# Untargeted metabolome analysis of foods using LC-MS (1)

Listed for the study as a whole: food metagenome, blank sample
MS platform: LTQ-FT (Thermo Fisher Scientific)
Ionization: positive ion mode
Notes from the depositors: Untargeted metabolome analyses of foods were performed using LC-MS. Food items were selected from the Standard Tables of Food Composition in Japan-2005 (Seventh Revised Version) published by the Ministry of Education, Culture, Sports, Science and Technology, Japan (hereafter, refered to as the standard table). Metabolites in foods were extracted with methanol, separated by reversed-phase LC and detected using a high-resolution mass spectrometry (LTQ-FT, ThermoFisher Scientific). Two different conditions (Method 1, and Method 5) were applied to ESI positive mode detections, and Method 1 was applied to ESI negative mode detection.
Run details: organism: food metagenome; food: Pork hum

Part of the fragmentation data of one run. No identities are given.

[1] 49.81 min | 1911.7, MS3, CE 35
m/e,height
1909.1,100
1892.3,39
1845.7,31
1898.8,25
1863.2,23
1746.1,18
1868.5,13
1755.1,12
1896.6,12
1743.6,11
1744.6,10
1904.8,9
1843.0,9
1832.4,9
1879.4,7
1847.7,7
1813.8,6
1833.6,6
1901.7,6
1909.9,6
821.2,5
1852.2,5
1878.3,5
1729.3,5
1537.6,5
1870.3,4
1902.7,4
1799.2,3
1725.5,3
1862.2,3
1785.1,2
1857.5,2
1614.5,2
1818.4,2

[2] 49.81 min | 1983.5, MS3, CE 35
m/e,height
1967.7,100
1965.6,99
1927.0,37
1921.4,34
1870.9,28
1975.9,25
1944.3,18
1961.0,17
1931.0,16
1979.4,16
1902.7,12
1698.2,12
1948.1,11
1833.7,10
1909.9,10
1865.0,8
1962.4,8
1883.8,8
1816.3,7
1895.0,6
1864.3,6
1972.9,6
1827.9,6
1972.2,6
1905.9,6
1938.4,5
1651.5,5
1970.5,5
1940.9,5
1968.3,5
1955.6,4
1969.3,4
1814.1,4
1924.6,3
1960.0,3
1860.6,3

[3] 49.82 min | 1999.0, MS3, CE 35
m/e,height
1981.9,100
1983.8,64
1907.0,36
1965.3,18
1986.4,18
1967.4,16
1952.1,14
1885.2,13
1996.4,12
1979.7,8
1921.3,7
1888.1,6
1916.4,6
1941.3,6
1938.8,6
1982.8,6
1971.9,5
1875.7,5
1945.3,5
1973.4,4
1935.7,4
1944.4,4
1815.8,4
1961.6,4
1993.8,4
1914.7,3
1999.0,3
1976.3,3
1985.0,3
1861.5,3
1827.3,3
1812.5,2
1819.4,2
1968.4,2
1989.8,2

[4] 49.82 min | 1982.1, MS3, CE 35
m/e,height
1976.5,100
1906.7,91
1946.7,29
1978.1,19
1933.9,18
1981.8,9
1967.5,7
1956.3,6
1951.2,5
1890.4,5
1782.9,4
1893.9,4
1961.8,3
1955.7,3
1957.4,3
1930.3,3
1829.7,3
1979.6,3
1971.6,2
1883.9,2

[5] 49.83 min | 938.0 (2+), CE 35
m/e,height
1132.6,100
836.2,62
743.4,60
1133.6,36
1455.8,28
1342.7,27
792.4,22
922.4,15
793.0,15
920.4,13
827.3,13
744.5,12
1456.8,11
783.9,10
817.7,9
1203.5,9
1343.8,9
1865.8,8
1584.0,8
828.1,7
533.2,7
728.5,6
780.5,6
921.3,5
1585.0,5
1116.5,5
1430.8,5
923.5,5
830.2,4
778.6,4
729.1,4
1542.9,3
915.7,3
1204.6,3
452.2,3
725.5,3

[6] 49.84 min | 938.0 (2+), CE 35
m/e,height
1132.6,100
743.4,46
836.0,34
1455.8,28
792.5,24
922.4,23
1342.6,18
1006.5,7
827.1,7
966.6,7
920.5,7
985.1,6
1583.9,6
744.5,5
1856.0,5
953.6,5
1110.6,5
830.0,5
728.6,4
783.5,4
1203.5,4
725.4,4
1431.0,4
1860.6,4
822.0,3
817.9,3
1002.8,3
1115.7,3
774.8,3
1848.0,3
442.0,3
840.2,3
402.3,3
780.5,3
452.3,3
714.7,3

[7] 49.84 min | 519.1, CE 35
m/e,height
272.1,100
271.1,97
434.1,10
502.3,4
433.0,4

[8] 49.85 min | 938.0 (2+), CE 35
m/e,height
1132.6,100
1133.6,61
743.4,60
836.7,49
792.7,34
744.4,30
1455.8,23
836.0,22
1342.6,16
1456.8,16
1343.7,14
922.5,14
827.4,13
1134.7,12
920.4,11
828.2,11
923.5,10
783.8,9
793.5,9
921.2,9
784.7,6
1583.9,6
728.8,6
1584.9,6
1457.8,6
1203.8,5
726.6,5
830.1,5
809.6,5
672.4,5
818.1,5
1821.3,5
745.3,5
1431.6,4
420.1,4
831.0,4

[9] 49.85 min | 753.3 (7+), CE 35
m/e,height
1973.9,100
1934.7,60
1891.0,39
821.2,36
1975.4,36
1958.0,35
818.0,28
1948.6,27
1928.7,27
934.0,26
1996.5,24
1952.1,23
1833.1,21
1998.6,20
1956.8,19
800.7,19
1934.0,13
773.3,11
1947.4,11
699.1,9
837.6,9
1938.8,9
1832.1,8
1035.6,8
935.0,8
971.2,8
739.7,8
1985.0,8
1970.6,7
1988.3,7
1959.0,7
821.9,7
718.0,7
1977.0,7
823.8,7
916.5,6

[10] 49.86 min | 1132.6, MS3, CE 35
m/e,height
922.4,100
1019.6,59
1115.7,51
1104.8,49
1114.6,47
821.6,25
894.5,21
882.4,20
706.3,14
708.6,14
1097.7,13
1087.6,10
767.6,10
791.1,10
1001.8,10
865.5,9
484.5,8
348.5,8
809.4,8
991.5,8
834.5,7
904.3,7
1088.8,7
1004.0,6
1060.7,6
959.0,6
983.3,5
1096.8,5
409.3,5
978.7,5
967.9,5
864.8,5
678.6,5
696.9,4
427.4,4
846.4,4

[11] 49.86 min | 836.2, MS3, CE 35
m/e,height
722.5,100
822.4,70
818.2,59
727.9,47
731.1,25
755.7,25
753.6,23
539.5,22
710.9,22
813.4,21
706.5,21
771.3,16
242.3,14
633.1,14
729.4,10
819.3,9
447.5,8
684.6,6
279.1,6
452.4,5
738.9,3

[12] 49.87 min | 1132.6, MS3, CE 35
m/e,height
1104.6,100
922.4,65
1019.6,57
1115.7,55
809.4,46
1114.4,44
791.2,17
904.7,13
882.5,13
1002.5,12
821.4,11
905.4,11
1087.8,9
1015.6,9
894.4,9
478.3,8
552.4,7
607.3,7
753.8,6
645.4,6
1072.0,6
1045.9,6
609.4,6
753.0,6
860.8,5
677.6,5
978.1,4
667.3,4
946.5,4
637.3,4
887.6,4
492.1,4
876.8,4
878.7,4
1000.5,4
706.3,3

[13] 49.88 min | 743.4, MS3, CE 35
m/e,height
452.4,100
725.6,96
539.3,86
521.2,77
434.4,67
420.4,44
726.5,39
367.3,36
533.4,30
402.1,29
403.2,27
515.5,26
280.3,22
348.3,22
579.3,21
419.8,19
708.5,18
353.3,18
680.8,16
390.2,15
407.5,14
329.3,13
438.1,13
339.4,12
697.2,12
428.1,12
511.5,11
465.8,9
383.3,9
679.6,9
223.3,9
498.5,8
470.4,6
409.0,6
557.7,6
274.2,5

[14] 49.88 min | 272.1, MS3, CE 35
m/e,height
216.1,100
244.1,35
152.9,24
226.0,24
153.9,23
254.2,12
149.0,12
150.0,8
230.1,7
215.2,6
159.1,5
144.9,5
272.2,5
242.9,4
228.2,3
212.2,3
203.4,2

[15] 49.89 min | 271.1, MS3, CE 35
m/e,height
216.2,100
153.0,96
215.1,66
149.0,56
144.9,38
243.3,34
253.1,29
225.1,28
244.1,21
159.0,15
203.2,14
192.2,9
169.1,9
254.0,5
187.0,5
154.1,4
208.2,4
227.9,3
271.0,2

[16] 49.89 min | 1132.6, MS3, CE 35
m/e,height
922.5,100
1115.9,85
1019.5,52
1114.9,43
882.6,38
821.6,34
916.5,30
998.6,25
750.3,21
708.4,18
991.4,16
1079.6,15
982.7,13
920.5,12
904.5,12
860.4,12
607.4,11
791.6,11
1002.6,11
1104.8,10
999.7,10
725.4,10
748.2,9
405.2,9
786.5,8
825.0,5
627.6,4
803.8,4
768.6,3
365.4,2

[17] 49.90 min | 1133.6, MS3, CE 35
m/e,height
1115.5,100
923.7,69
1020.6,59
1104.7,51
1105.7,43
1116.5,35
922.5,31
1019.7,29
680.3,25
1001.8,25
990.5,19
706.3,18
608.5,16
821.9,15
792.0,15
822.6,15
809.3,14
776.5,13
1098.0,13
461.2,13
905.7,12
508.4,11
996.6,11
887.8,10
1016.5,10
810.5,9
659.6,9
1087.2,9
992.0,9
783.4,8
750.9,7
691.0,6
888.7,6
1089.7,6
889.5,6
917.6,6

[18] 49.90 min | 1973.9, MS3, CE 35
m/e,height
1956.1,100
1870.5,92
1916.2,53
1952.1,43
1949.9,36
1892.9,30
1959.7,22
1964.7,20
1940.3,18
1931.7,17
1717.8,14
1951.4,11
1944.9,10
1868.0,9
1967.9,8
1889.4,8
1945.6,7
1966.0,7
1948.7,6
1947.0,6
1967.0,6
1939.0,6
1973.8,5
1318.9,5
1885.8,5
1932.8,4
1937.6,4
1929.4,4
1861.0,4
1955.4,4
1796.0,3
1924.2,3
1862.7,3
1935.7,3
1943.7,3
1957.0,3

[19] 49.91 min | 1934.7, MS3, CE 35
m/e,height
1891.6,100
1903.9,96
1929.4,87
1922.3,82
1795.0,66
1784.0,62
1919.4,53
1896.3,48
1924.9,47
1858.4,32
1822.6,32
1851.1,32
1842.0,31
1874.6,27
1924.2,25
1818.1,23
1906.6,19
1917.3,17
1709.3,16
1846.1,16
1902.0,15
1812.8,14
1716.4,12
1835.5,11
1927.1,11
1870.5,10
1771.8,10
1829.9,9
1813.6,8
1808.5,8
1889.3,7
1884.4,7
1925.7,7
1836.7,6
943.8,6
1879.5,6

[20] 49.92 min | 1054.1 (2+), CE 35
m/e,height
995.8,100
939.3,99
1151.8,60
1460.9,55
956.6,37
1667.1,36
1462.0,28
1918.5,25
1152.8,24
1997.5,23
1932.4,18
957.6,18
941.0,18
898.7,17
647.3,17
1094.7,17
1013.5,17
1209.6,16
1985.1,15
1365.9,15
1264.7,15
1265.9,12
742.4,12
843.6,11
1095.7,10
941.7,10
1130.9,9
1668.0,9
1366.9,9
1131.6,9
1590.1,8
1946.0,8
930.8,8
1988.4,8
1952.2,7
1986.3,7

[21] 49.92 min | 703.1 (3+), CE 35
m/e,height
664.2,100
939.2,85
995.9,44
834.2,26
626.5,12
1998.5,11
1960.2,9
1941.7,9
1976.4,8
1977.2,8
588.5,7
1982.4,6
1997.5,6
1935.6,5
1952.9,5
1972.5,5
940.5,4
654.9,4
665.3,4
1944.9,4
1932.1,3
441.3,3
1950.4,3
1890.2,3
1920.2,3
1929.6,3
1985.2,2
616.7,2
941.4,2
1839.5,2
1944.0,2
1989.3,2

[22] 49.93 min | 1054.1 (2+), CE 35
m/e,height
995.6,100
1986.1,79
1151.8,67
939.2,59
1461.0,55
1667.0,47
1989.6,40
956.5,39
1013.6,33
1264.8,29
898.6,28
1094.8,28
1968.6,28
1975.1,26
1994.5,20
1993.4,18
1953.8,18
941.0,17
1365.9,16
1925.3,16
843.4,13
1209.5,13
742.5,11
1026.1,11
647.3,11
826.1,11
1904.1,11
1965.9,10
987.0,10
1928.5,8
1895.6,8
1920.5,8
996.4,8
859.6,8
1824.1,7
882.5,7

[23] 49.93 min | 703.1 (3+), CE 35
m/e,height
939.1,100
664.1,96
995.5,48
834.0,21
1999.6,13
626.4,11
588.6,6
654.7,5
1975.9,5
1953.8,5
1930.9,4
1942.2,4
683.3,4
665.0,4
441.3,3
1932.8,3
633.0,3
1950.8,3
1918.4,3
1943.6,2
547.9,2
576.5,2
647.3,2
1980.3,2
996.5,2

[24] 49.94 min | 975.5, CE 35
m/e,height
939.6,100
958.7,96
956.1,96
935.4,68
941.0,46
965.5,43
904.7,42
690.0,42
904.0,41
952.8,33
770.4,31
576.1,30
765.4,29
886.5,28
798.5,28
630.9,28
948.5,28
490.5,28
612.4,23
856.5,23
584.4,22
749.2,21
807.5,21
562.4,21
537.4,20
587.4,19
777.2,18
531.6,16
902.6,16
964.5,16
735.5,15
759.6,15
944.4,14
422.4,14
840.3,12
945.8,11

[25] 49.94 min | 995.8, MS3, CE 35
m/e,height
973.1,100
931.3,63
785.3,61
897.6,58
868.9,55
946.5,54
974.1,43
729.2,39
859.6,38
745.2,38
849.9,36
970.8,32
467.2,29
714.7,26
772.4,26
982.3,24
976.7,24
939.4,23
727.9,22
452.4,20
738.6,20
680.4,20
873.7,19
979.0,19
841.4,18
794.2,18
851.5,17
893.8,16
867.3,15
784.0,13
786.3,13
534.3,12
760.6,11
630.2,10
812.6,10
830.8,9

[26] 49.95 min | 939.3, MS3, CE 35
m/e,height
921.5,100
883.1,85
840.9,55
857.6,54
875.6,47
810.6,47
754.3,46
925.2,40
619.5,39
755.1,38
895.4,38
647.2,38
734.1,37
672.6,34
833.0,34
780.0,32
881.7,31
679.5,30
858.5,29
523.5,29
719.7,29
788.6,28
421.0,26
712.6,26
720.6,24
731.5,24
648.2,21
781.7,20
848.6,20
798.2,20
862.4,19
801.6,19
601.2,19
860.9,18
279.7,18
739.9,17

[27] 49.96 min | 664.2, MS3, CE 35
m/e,height
626.3,100
556.4,87
227.0,75
588.8,69
617.1,46
593.4,36
432.9,32
215.4,21
628.6,20
195.1,19
563.4,11
647.3,8
527.0,6
292.3,6
517.7,5
512.3,4
324.2,3

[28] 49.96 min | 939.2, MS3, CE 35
m/e,height
857.8,100
848.8,95
728.9,72
882.4,68
925.2,66
916.8,59
834.1,44
812.5,38
719.7,31
615.8,29
875.2,28
809.1,27
890.1,25
874.2,25
803.8,24
668.2,23
921.4,22
711.6,21
760.9,20
841.1,20
825.4,19
801.2,17
891.0,15
844.4,14
683.7,14
516.4,12
600.2,12
829.1,12
744.5,12
720.4,12
534.3,12
631.1,11
824.1,10
818.2,10
788.6,10
325.4,10

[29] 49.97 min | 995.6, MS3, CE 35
m/e,height
728.1,100
981.4,96
973.1,88
939.1,86
864.8,84
792.4,79
867.0,71
787.7,55
851.3,51
761.0,47
710.7,47
540.5,46
625.4,42
784.5,42
410.6,40
925.2,39
946.0,38
672.4,34
931.0,34
862.0,32
889.8,31
397.2,31
830.8,30
915.1,27
833.6,26
314.9,26
737.2,25
729.0,25
597.7,24
933.5,23
913.9,23
683.7,22
897.6,22
471.3,22
550.3,21
353.2,21

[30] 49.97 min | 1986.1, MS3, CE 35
m/e,height
1918.1,100
1870.6,23
1952.3,22
1895.0,19
1928.9,17
1937.7,16
1983.5,15
1888.6,15
1973.9,15
1946.7,13
1947.6,9
1902.9,9
1940.2,8
1979.1,8
1920.7,7
1967.3,7
1904.1,7
1965.4,6
1964.5,6
1887.7,5
1934.4,4
1945.5,4
1969.8,4
1944.0,4
1901.9,4
1975.5,4
1746.3,4
1919.9,3
1832.0,3
1885.3,3
1972.4,3
1914.1,2
1896.3,2
1939.1,2
1923.2,2
1837.3,2

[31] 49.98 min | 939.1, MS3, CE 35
m/e,height
925.2,100
882.5,56
841.1,49
865.8,37
730.4,33
793.5,29
719.5,27
857.5,25
849.2,23
788.7,19
647.2,18
810.8,17
776.7,16
728.8,16
834.1,16
728.2,15
795.6,15
881.0,15
711.6,15
582.3,14
777.3,14
921.7,13
916.7,13
672.3,12
859.3,11
874.8,11
754.0,11
410.7,10
860.6,10
654.6,10
901.4,8
848.4,8
689.4,8
881.7,7
889.4,7
674.6,7

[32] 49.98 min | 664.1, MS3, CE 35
m/e,height
626.3,100
588.8,35
596.6,15
512.5,14
535.9,13
461.0,11
507.2,9
590.1,5
188.1,2

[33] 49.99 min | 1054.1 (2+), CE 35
m/e,height
995.9,100
939.3,86
1151.8,48
1461.0,45
956.5,31
1667.0,27
1013.5,23
1668.0,23
1989.9,22
1971.1,22
1264.8,20
1365.8,20
1462.0,20
898.6,19
941.0,19
1094.8,18
647.3,16
1209.6,15
1152.9,15
1935.7,13
1095.7,12
957.6,11
1589.9,10
843.6,9
1967.4,8
883.1,8
1982.9,8
742.5,7
899.7,7
941.7,7
1265.8,7
930.3,7
925.1,6
1366.7,6
825.7,6
834.0,6

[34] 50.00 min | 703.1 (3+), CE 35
m/e,height
939.2,100
664.2,96
995.8,50
834.1,20
626.4,11
1898.0,9
1933.8,6
1981.6,5
1963.7,4
1938.8,4
1906.3,4
1968.7,3
441.4,3
996.9,3
654.8,3
684.1,3
1957.7,3
683.5,2
742.4,2
1901.2,2
1990.6,2

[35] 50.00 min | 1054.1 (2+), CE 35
m/e,height
939.1,100
1151.8,98
995.6,95
1461.1,88
1902.3,56
956.7,48
1094.8,46
1667.1,46
940.9,33
1013.6,31
1264.9,29
1963.7,28
898.8,25
1999.3,24
1365.8,24
1829.5,22
1901.4,20
1945.2,19
843.6,19
1989.7,18
1979.1,18
1950.9,17
1998.1,17
1914.7,17
882.7,17
1962.2,17
859.6,16
1993.0,16
1995.3,16
1209.7,15
647.6,15
1949.7,14
742.4,13
1666.5,12
1924.4,11
1590.1,11

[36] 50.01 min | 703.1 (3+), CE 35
m/e,height
664.0,100
939.0,95
995.6,57
1995.5,38
1976.9,25
1965.7,18
834.0,18
626.3,16
1976.2,15
1988.7,12
1967.6,10
1921.8,8
1980.3,8
1919.9,5
683.4,5
654.7,5
588.6,5
665.1,4
1935.3,4
1968.6,3
1999.9,3
441.4,3
939.7,3
742.7,3
1938.4,3
1975.1,2
1202.9,2
1991.1,2
665.9,2
617.1,2

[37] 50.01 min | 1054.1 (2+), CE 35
m/e,height
996.0,100
939.4,70
1462.0,37
1946.2,37
1152.8,36
1668.0,35
1151.8,31
1938.7,29
1985.7,28
996.7,27
940.1,26
1461.0,24
941.8,24
956.5,24
1094.8,17
957.6,16
1095.9,16
1969.9,15
1960.8,15
1989.6,15
1013.5,15
1264.9,14
1973.5,14
1990.9,14
1366.0,14
898.7,14
1462.9,13
1014.6,13
1667.1,12
843.4,12
1366.9,12
1266.0,12
1999.4,11
882.9,9
1210.7,9
940.9,8

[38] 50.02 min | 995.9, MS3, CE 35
m/e,height
981.9,100
931.5,60
914.6,48
840.9,40
860.4,38
752.1,32
853.6,31
794.1,29
548.5,29
939.3,27
793.4,23
973.2,23
654.4,22
769.3,22
970.6,22
882.6,22
713.2,22
919.4,22
900.5,21
833.1,20
932.1,20
686.2,16
850.4,16
631.0,16
729.1,15
894.5,15
867.8,14
831.9,13
962.3,13
905.7,13
728.3,12
666.5,10
437.8,10
733.9,10
848.9,10
960.3,10

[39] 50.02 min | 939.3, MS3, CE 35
m/e,height
874.9,100
925.1,79
866.0,52
715.4,46
657.8,46
841.4,46
647.3,42
748.5,40
792.4,39
843.5,34
854.2,34
913.3,32
724.3,31
728.7,31
777.0,31
813.3,31
921.9,30
613.4,29
625.3,25
891.1,24
882.7,23
711.7,22
358.3,21
658.6,21
894.9,20
675.0,19
584.0,19
883.3,19
410.4,18
631.2,18
784.8,18
676.6,17
787.6,17
930.0,17
719.5,17
825.7,16

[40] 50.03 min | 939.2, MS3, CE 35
m/e,height
925.3,100
857.6,77
672.5,74
883.1,74
756.0,67
720.6,50
742.0,48
719.8,41
908.1,38
625.7,30
882.4,30
729.1,28
824.6,23
818.2,23
616.6,23
900.5,23
683.7,22
921.8,21
641.8,20
912.6,19
841.2,18
534.6,18
784.3,16
801.2,16
848.4,16
853.2,16
436.4,16
484.8,15
655.7,15
917.0,14
669.3,13
559.7,13
712.4,13
811.1,12
804.7,12
918.5,11
